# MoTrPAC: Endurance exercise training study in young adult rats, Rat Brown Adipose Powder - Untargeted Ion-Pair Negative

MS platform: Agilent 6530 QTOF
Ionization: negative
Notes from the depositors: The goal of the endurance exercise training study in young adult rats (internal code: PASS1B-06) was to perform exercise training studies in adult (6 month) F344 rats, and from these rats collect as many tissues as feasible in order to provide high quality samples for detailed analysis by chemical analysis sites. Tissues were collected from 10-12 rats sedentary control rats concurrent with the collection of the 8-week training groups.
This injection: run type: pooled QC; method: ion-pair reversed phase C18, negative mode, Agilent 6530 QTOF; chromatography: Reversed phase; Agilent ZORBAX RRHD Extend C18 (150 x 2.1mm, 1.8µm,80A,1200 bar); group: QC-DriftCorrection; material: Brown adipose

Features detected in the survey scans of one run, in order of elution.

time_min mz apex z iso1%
1.25 339.063 5.3e3 - -
1.25 81.954 3.1e3 - -
1.25 537.004 2.6e3 - -
1.27 1089.150 1.2e4 - -
1.27 616.130 1.0e4 - -
1.27 111.947 8.6e3 - -
1.27 714.106 8.4e3 - -
1.27 1187.634 7.6e3 - -
1.27 503.046 4.0e3 - -
1.27 521.033 3.5e3 - -
1.27 771.061 2.7e3 - -
1.29 299.103 5.0e3 - -
1.29 304.071 4.3e3 - -
1.29 1140.262 4.2e3 - -
1.30 768.258 1.0e4 - -
1.30 622.183 5.2e3 - -
1.30 394.104 3.5e3 - -
1.32 642.230 1.1e4 - -
1.32 643.247 9.9e3 - -
1.32 466.123 9.1e3 1 20
1.32 118.051 8.4e3 - -
1.32 334.082 2.9e3 - -
1.32 416.059 2.6e3 - -
1.33 310.125 1.2e4 1 21
1.33 255.077 1.0e4 - -
1.33 523.270 6.4e3 - -
1.33 174.089 6.0e3 - -
1.33 166.029 5.9e3 - -
1.33 277.059 4.8e3 - -
1.33 426.130 4.1e3 - -
1.33 454.135 4.0e3 - -
1.33 1045.008 4.0e3 - -
1.33 291.044 3.7e3 - -
1.33 298.114 3.2e3 - -
1.33 131.081 3.2e3 - -
1.33 664.212 2.6e3 - -
1.33 89.025 2.6e3 - -
1.33 328.126 2.6e3 - -
1.33 370.147 2.2e3 - -
1.35 333.178 1.1e4 - -
1.35 472.178 4.1e3 - -
1.35 410.147 3.7e3 - -
1.35 157.037 2.5e3 - -
1.35 796.284 2.3e3 1 48
1.37 98.008 7.4e3 - -
1.37 283.114 5.7e3 - -
1.37 271.105 5.2e3 - -
1.37 139.985 4.5e3 - -
1.37 360.153 3.6e3 - -
1.37 351.111 3.2e3 - -
1.38 313.129 9.6e3 - -
1.38 59.015 7.7e3 - -
1.38 582.185 5.8e3 - -
1.38 114.056 5.3e3 - -
1.38 169.009 4.5e3 - -
1.38 303.132 3.0e3 - -
1.38 380.127 2.3e3 - -
1.40 396.129 5.8e3 - -
1.40 552.168 5.7e3 - -
1.40 280.141 3.5e3 - -
1.40 310.029 3.2e3 - -
1.40 269.124 3.1e3 - -
1.40 447.138 3.0e3 - -
1.40 222.099 2.5e3 - -
1.40 286.061 2.4e3 - -
1.40 293.065 2.3e3 - -
1.42 464.098 1.2e4 - -
1.42 299.139 1.1e4 - -
1.42 168.044 9.2e3 - -
1.42 121.089 6.8e3 - -
1.42 647.165 4.1e3 - -
1.42 383.098 3.7e3 - -
1.42 214.182 3.5e3 - -
1.42 211.003 3.0e3 - -
1.42 448.093 2.8e3 - -
1.42 103.041 2.7e3 - -
1.42 417.131 2.5e3 - -
1.42 333.121 2.3e3 - -
1.42 245.080 2.2e3 - -
1.42 425.145 2.2e3 - -
1.43 279.074 1.0e4 1 22
1.43 349.093 5.4e3 1 25
1.43 142.999 4.7e3 - -
1.43 99.010 4.5e3 - -
1.43 412.118 4.2e3 - -
1.43 406.149 3.9e3 - -
1.43 611.145 3.5e3 - -
1.43 486.080 3.4e3 - -
1.43 313.011 3.3e3 - -
1.43 320.076 3.2e3 - -
1.43 430.091 3.1e3 - -
1.43 506.145 3.1e3 - -
1.43 243.079 3.0e3 - -
1.43 788.182 2.9e3 - -
1.43 436.059 2.7e3 - -
1.43 669.144 2.6e3 - -
1.43 96.970 2.3e3 - -
1.43 295.046 2.3e3 - -
1.43 488.153 2.3e3 - -
1.45 173.010 8.7e3 - -
1.45 112.989 5.4e3 - -
1.45 239.115 5.0e3 - -
1.45 129.020 4.0e3 - -
1.45 343.162 3.0e3 - -
1.45 111.010 2.7e3 - -
1.45 294.031 2.5e3 - -
1.45 346.061 2.4e3 - -
1.47 331.119 4.9e3 - -
1.47 292.034 3.9e3 - -
1.47 130.945 3.8e3 - -
1.47 356.066 3.8e3 1 23
1.47 361.078 3.3e3 - -
1.47 413.127 2.8e3 - -
1.47 232.013 2.6e3 - -
1.47 452.072 2.4e3 - -
1.47 458.046 2.2e3 - -
1.47 982.992 2.2e3 - -
1.48 198.075 7.0e3 - -
1.48 296.136 5.2e3 - -
1.48 355.060 3.6e3 - -
1.48 431.094 3.4e3 - -
1.50 274.061 6.2e3 - -
1.50 374.037 3.0e3 - -
1.50 377.043 2.6e3 - -
1.53 649.080 2.2e3 - -
1.53 437.066 2.2e3 - -
1.55 314.028 6.3e3 - -
1.55 458.040 2.3e3 - -
1.57 810.163 2.5e3 - -
1.57 346.057 2.5e3 - -
1.57 806.067 2.2e3 - -
1.58 605.116 5.2e3 - -
1.58 222.015 4.8e3 - -
1.58 627.098 3.8e3 - -
1.58 274.021 2.2e3 - -
1.60 281.031 9.8e3 - -
1.60 768.116 3.6e3 - -
1.60 318.986 3.4e3 - -
1.60 909.135 3.0e3 - -
1.60 643.068 2.4e3 - -
1.62 460.002 3.8e3 - -
1.62 239.938 3.7e3 - -
1.62 255.953 3.1e3 - -
1.62 623.001 2.9e3 - -
1.62 601.020 2.8e3 - -
1.62 947.087 2.2e3 - -
1.63 444.032 8.5e3 - -
1.63 466.014 4.3e3 - -
1.63 607.032 3.1e3 - -
1.63 379.000 3.1e3 - -
1.63 477.973 2.5e3 - -
1.63 585.050 2.4e3 - -
1.63 726.069 2.2e3 - -
1.63 542.002 2.2e3 - -
1.65 298.002 3.4e3 - -
1.65 474.140 2.3e3 - -
1.65 257.948 2.3e3 - -
1.65 385.015 2.3e3 - -
1.65 422.968 2.2e3 - -
1.67 383.098 3.9e3 - -
1.67 337.956 3.1e3 - -
1.67 287.008 2.6e3 - -
1.67 419.959 2.3e3 - -
1.68 401.986 4.1e3 1 33
1.70 319.984 6.0e3 - -
1.70 243.065 4.0e3 - -
1.72 193.023 2.5e3 - -
1.72 308.965 2.4e3 - -
1.72 269.010 2.3e3 - -
1.73 195.997 2.2e3 - -
1.75 311.046 4.9e3 - -
1.75 282.054 4.5e3 - -
1.75 469.031 3.0e3 - -
1.75 245.033 2.3e3 - -
1.77 211.002 3.3e3 - -
1.77 490.010 3.0e3 - -
1.77 286.104 2.8e3 - -
1.77 409.016 2.4e3 - -
1.78 328.108 5.6e3 - -
1.78 413.035 4.8e3 - -
1.78 495.039 3.9e3 1 39
1.78 326.003 3.8e3 - -
1.78 263.986 3.5e3 - -
1.78 483.085 3.4e3 - -
1.78 571.021 2.6e3 - -
1.78 659.042 2.3e3 - -
1.78 287.963 2.3e3 - -
1.80 395.062 7.8e3 1 28
1.80 477.066 7.4e3 1 26
1.80 406.009 6.0e3 1 24
1.80 233.022 4.7e3 - -
1.80 312.050 4.5e3 - -
1.80 394.053 4.3e3 - -
1.80 295.041 4.3e3 - -
1.80 577.041 4.1e3 1 30
1.80 401.080 3.7e3 - -
1.80 570.014 3.6e3 - -
1.80 484.089 2.9e3 - -
1.80 476.057 2.9e3 - -
1.80 415.033 2.6e3 - -
1.80 648.097 2.5e3 - -
1.80 653.021 2.3e3 - -
1.82 470.039 8.1e3 1 23
1.82 324.006 6.1e3 - -
1.82 559.069 4.8e3 1 25
1.82 481.994 4.1e3 - -
1.82 566.094 3.3e3 - -
1.82 491.018 2.6e3 - -
1.82 482.079 2.5e3 - -
1.82 93.046 2.5e3 - -
1.82 641.071 2.2e3 - -
1.83 388.036 1.2e4 1 21
1.83 488.012 6.5e3 - -
1.83 563.997 4.5e3 - -
1.83 552.042 4.0e3 - -
1.83 464.020 3.7e3 1 30
1.83 565.995 2.5e3 - -
1.83 573.022 2.3e3 - -
1.85 61.989 4.4e3 - -
1.85 646.000 3.2e3 - -
1.85 546.023 3.2e3 - -
1.85 506.008 2.4e3 - -
1.85 581.973 2.2e3 - -
1.87 206.010 4.0e3 - -
1.88 143.992 6.4e3 - -
1.88 208.985 2.6e3 - -
1.90 532.927 3.5e3 - -
1.92 305.024 4.7e3 - -
1.92 483.988 3.3e3 - -
1.92 492.945 2.8e3 - -
1.92 632.957 2.6e3 - -
1.93 400.980 4.8e3 - -
1.93 318.976 3.1e3 - -
1.93 640.970 3.0e3 - -
1.93 364.001 2.2e3 - -
1.95 580.983 4.6e3 - -
1.95 476.965 4.6e3 1 41
1.95 482.983 4.1e3 - -
1.95 576.941 3.5e3 - -
1.95 656.950 3.1e3 - -
1.95 557.971 2.9e3 - -
1.95 614.929 2.7e3 - -
1.95 642.986 2.5e3 - -
1.95 572.955 2.4e3 - -
1.97 480.985 1.0e4 - -
1.97 474.969 9.0e3 - -
1.97 516.955 4.8e3 - -
1.97 434.951 4.5e3 - -
1.97 478.996 3.6e3 - -
1.97 218.007 3.2e3 - -
1.97 374.928 2.5e3 - -
1.97 352.946 2.5e3 - -
1.98 392.966 7.3e3 1 21
1.98 545.015 5.4e3 - -
1.98 496.967 2.9e3 - -
1.98 674.937 2.5e3 1 46
1.98 616.922 2.5e3 - -
1.98 534.922 2.4e3 - -
1.98 375.996 2.4e3 - -
2.00 316.979 8.4e3 - -
2.00 539.000 7.5e3 - -
2.00 621.001 4.8e3 - -
2.00 574.952 4.8e3 - -
2.00 562.987 4.5e3 - -
2.00 558.969 4.5e3 1 51
2.00 334.975 3.4e3 - -
2.00 232.869 3.4e3 - -
2.00 576.947 3.2e3 - -
2.00 598.958 3.2e3 - -
2.00 564.988 2.6e3 - -
2.00 550.891 2.6e3 - -
2.00 738.956 2.5e3 - -
2.00 412.935 2.4e3 - -
2.00 223.020 2.4e3 - -
2.00 116.972 2.3e3 - -
2.00 732.933 2.2e3 - -
2.02 332.976 5.9e3 - -
2.02 416.976 5.5e3 - -
2.02 146.966 4.5e3 - -
2.02 293.021 4.2e3 - -
2.02 505.001 4.0e3 - -
2.02 252.969 2.9e3 - -
2.02 293.049 2.8e3 - -
2.02 703.000 2.7e3 - -
2.02 662.987 2.4e3 - -
2.02 450.922 2.3e3 - -
2.03 135.032 1.2e4 - -
2.03 374.993 1.1e4 - -
2.03 397.005 8.7e3 1 20
2.03 456.996 8.4e3 1 23
2.03 638.974 6.7e3 1 34
2.03 250.972 6.0e3 - -
2.03 414.976 5.5e3 - -
2.03 498.981 4.8e3 - -
2.03 232.999 3.9e3 - -
2.03 656.959 3.8e3 - -
2.03 340.995 3.3e3 - -
2.03 627.017 2.8e3 - -
2.03 554.991 2.7e3 - -
2.03 368.923 2.6e3 - -
2.03 220.008 2.5e3 - -
2.03 512.934 2.4e3 - -
2.03 672.938 2.2e3 - -
2.03 650.936 2.2e3 - -
2.05 375.020 6.7e3 - -
2.05 490.964 4.2e3 - -
2.05 315.002 4.0e3 - -
2.05 321.019 3.9e3 - -
2.05 422.998 3.9e3 - -
2.05 496.974 3.8e3 - -
2.05 572.965 3.5e3 - -
2.05 720.974 3.4e3 - -
2.05 481.986 3.0e3 - -
2.05 614.987 2.7e3 - -
2.05 644.989 2.6e3 - -
2.05 654.957 2.5e3 - -
2.05 454.915 2.4e3 - -
2.05 590.941 2.3e3 - -
2.05 378.906 2.3e3 - -
2.05 300.011 2.3e3 - -
2.07 398.982 1.1e4 1 20
2.07 556.971 9.3e3 - -
2.07 387.027 4.3e3 - -
2.07 510.936 4.3e3 - -
2.07 592.939 3.2e3 - -
2.07 408.962 2.6e3 - -
2.08 656.951 3.4e3 - -
2.08 658.945 3.2e3 - -
2.08 714.958 3.1e3 - -
2.08 296.901 2.7e3 - -
2.08 436.947 2.4e3 - -
2.08 210.922 2.3e3 - -
2.12 360.038 3.0e3 - -
2.13 338.056 1.0e4 1 18
2.13 420.059 7.6e3 - -
2.13 442.041 3.3e3 - -
2.13 460.013 2.8e3 - -
2.13 378.010 2.8e3 - -
2.13 502.060 2.3e3 - -
2.15 262.070 7.8e3 - -
2.15 497.149 3.0e3 - -
2.15 326.989 2.9e3 - -
2.17 491.133 6.4e3 1 29
2.17 429.099 2.7e3 - -
2.17 598.136 2.6e3 - -
2.17 509.104 2.5e3 - -
2.18 409.129 8.9e3 1 24
2.18 568.225 4.4e3 - -
2.18 356.029 4.2e3 - -
2.18 361.141 3.6e3 - -
2.18 520.154 3.1e3 - -
2.18 522.154 2.3e3 - -
2.18 327.063 2.2e3 - -
2.20 415.147 6.6e3 1 23
2.20 354.083 6.1e3 - -
2.20 189.097 5.8e3 - -
2.20 498.175 5.6e3 1 37
2.20 427.101 5.4e3 - -
2.20 339.163 5.0e3 - -
2.20 580.170 4.4e3 - -
2.20 392.152 3.8e3 - -
2.20 405.105 3.8e3 - -
2.20 536.207 3.7e3 - -
2.20 507.164 3.2e3 - -
2.20 179.056 3.2e3 - -
2.20 689.284 3.0e3 - -
2.20 342.173 2.6e3 - -
2.20 504.196 2.6e3 - -
2.20 539.210 2.5e3 - -
2.20 601.268 2.5e3 - -
2.20 584.187 2.3e3 - -
2.20 386.108 2.2e3 - -
2.22 480.202 1.0e4 1 27
2.22 430.223 9.7e3 - -
2.22 289.184 9.6e3 - -
2.22 486.221 9.4e3 1 29
2.22 436.242 8.8e3 1 21
2.22 530.190 6.9e3 1 32
2.22 518.246 6.3e3 - -
2.22 562.206 6.1e3 1 40
2.22 448.195 5.1e3 - -
2.22 683.264 4.8e3 - -
2.22 633.278 4.5e3 1 54
2.22 589.318 4.3e3 - -
2.22 639.298 4.3e3 - -
2.22 451.163 3.6e3 - -
2.22 469.136 3.5e3 - -
2.22 651.249 3.4e3 - -
2.22 733.244 3.1e3 1 54
2.22 570.140 3.1e3 - -
2.22 548.153 2.7e3 - -
2.22 454.215 2.6e3 - -
2.22 519.119 2.5e3 - -
2.22 492.239 2.4e3 - -
2.22 450.192 2.3e3 - -
2.22 671.323 2.3e3 - -
2.22 473.060 2.2e3 - -
2.23 304.103 9.4e3 - -
2.23 250.952 4.2e3 - -
2.23 467.044 3.0e3 - -
